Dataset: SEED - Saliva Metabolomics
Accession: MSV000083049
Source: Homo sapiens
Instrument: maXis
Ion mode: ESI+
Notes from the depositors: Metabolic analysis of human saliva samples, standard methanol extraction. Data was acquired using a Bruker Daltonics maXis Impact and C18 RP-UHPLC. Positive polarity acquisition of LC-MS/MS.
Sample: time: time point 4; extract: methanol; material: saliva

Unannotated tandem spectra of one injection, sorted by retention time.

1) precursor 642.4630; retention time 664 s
# m/z|height
90.9802|5
121.0666|8
123.0445|6
132.9937|5
181.0850|6
283.2672|17
284.2761|8
309.2843|5
311.2983|11
312.3047|12
639.4750|5
639.5248|7
639.6273|7
640.7697|17
640.9355|10
642.4607|100

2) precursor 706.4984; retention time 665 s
# m/z|height
117.0935|2
157.1044|1
175.1400|2
184.0732|1
186.1283|3
216.9293|1
313.2064|2
331.2166|2
380.2553|1
389.2673|2
409.2761|1
447.2984|2
496.3310|1
505.3464|2
525.3608|2
554.3867|1
563.4024|3
563.4769|1
583.9110|1
612.4263|1
621.4354|2
679.4779|2
703.5168|2
703.7198|2
703.9633|1
704.4824|4
704.8139|2
706.4977|100

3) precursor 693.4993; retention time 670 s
# m/z|height
309.2861|7
570.4049|4
653.3347|19
654.3339|4
655.3380|5
690.1465|6
690.5121|5
690.8146|17
691.1341|6
691.4622|5
693.4977|100

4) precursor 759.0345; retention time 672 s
# m/z|height
87.0443|2
95.0886|2
184.0742|3
309.2862|24
310.2898|9
641.5242|9
642.5244|3
724.0172|2
755.1835|9
755.4687|2
755.5319|25
755.7488|3
755.8687|8
756.0054|3
756.1973|5
756.2714|2
756.5391|3
756.6592|3
759.0325|100

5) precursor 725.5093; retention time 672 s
# m/z|height
115.0754|3
117.0959|3
137.0603|3
215.1507|3
389.2575|4
447.3073|4
667.5653|8
672.6409|3
685.4521|94
686.4567|56
687.4528|12
688.4597|3
694.4967|3
694.9866|3
711.2339|3
721.9844|6
722.2413|8
722.4897|21
722.7415|8
722.8282|3
722.9955|7
723.5109|34
724.0076|31
725.5115|100

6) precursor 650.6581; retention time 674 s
# m/z|height
80.9500|3
236.2419|9
250.2586|3
252.2738|12
253.2749|2
264.2752|100
265.2786|19
266.2810|2
282.2874|25
283.2855|5
614.6443|3
632.6472|5
633.6492|3

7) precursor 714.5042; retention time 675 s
# m/z|height
83.0883|1
109.1049|1
184.0766|1
195.0076|1
237.1175|1
265.2604|1
309.2860|19
310.2900|5
311.2925|1
349.1936|1
353.3068|1
481.2694|1
589.4972|1
650.5872|1
655.6294|1
679.4858|1
679.9801|1
700.2303|1
710.9814|1
711.2341|3
711.4861|3
711.5919|2
711.7394|1
712.0214|1
712.5378|1
712.5867|1
712.6434|1
714.5038|100

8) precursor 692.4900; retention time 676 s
# m/z|height
109.1036|1
123.1214|1
265.2582|1
309.2856|21
310.2902|5
311.2915|1
353.3078|1
393.2191|1
437.2480|1
688.9790|1
689.2205|2
689.4706|1
689.7225|2
692.4902|100

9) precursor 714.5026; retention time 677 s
# m/z|height
108.0887|2
117.0931|3
184.0773|4
195.0060|4
309.2874|18
310.2885|3
409.2755|2
437.2910|2
467.3240|2
496.3392|4
496.8402|2
650.5889|2
700.7368|2
710.9860|5
711.1613|2
711.2307|8
711.4851|8
711.5868|5
711.6553|2
711.7365|4
712.2191|2
712.4412|3
712.6042|2
712.6486|2
714.5027|100

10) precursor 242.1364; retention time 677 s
# m/z|height
116.0638|10
131.0779|6
133.0904|8
133.9776|5
151.0345|16
168.0620|100
170.0577|8

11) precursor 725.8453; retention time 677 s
# m/z|height
117.0943|3
186.1256|2
380.2560|2
389.2638|2
409.2875|3
409.7730|2
447.3014|2
467.3151|2
496.3358|2
496.8444|3
668.5692|2
672.6415|2
679.4742|2
685.4493|28
686.4546|14
687.4587|2
692.4905|9
692.9886|7
693.4872|3
693.9887|2
694.4873|2
722.2484|3
722.5176|9
723.0135|8
723.5120|6
723.8356|2
724.1683|2
725.8440|100

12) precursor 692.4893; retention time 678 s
# m/z|height
95.0889|1
97.1040|1
121.1061|1
123.1200|1
247.2484|1
305.1593|1
309.2862|22
310.2896|4
311.2936|1
353.3162|1
393.2186|1
688.9721|1
689.2230|2
689.4703|3
689.7213|1
689.9700|1
690.2260|1
692.4905|100
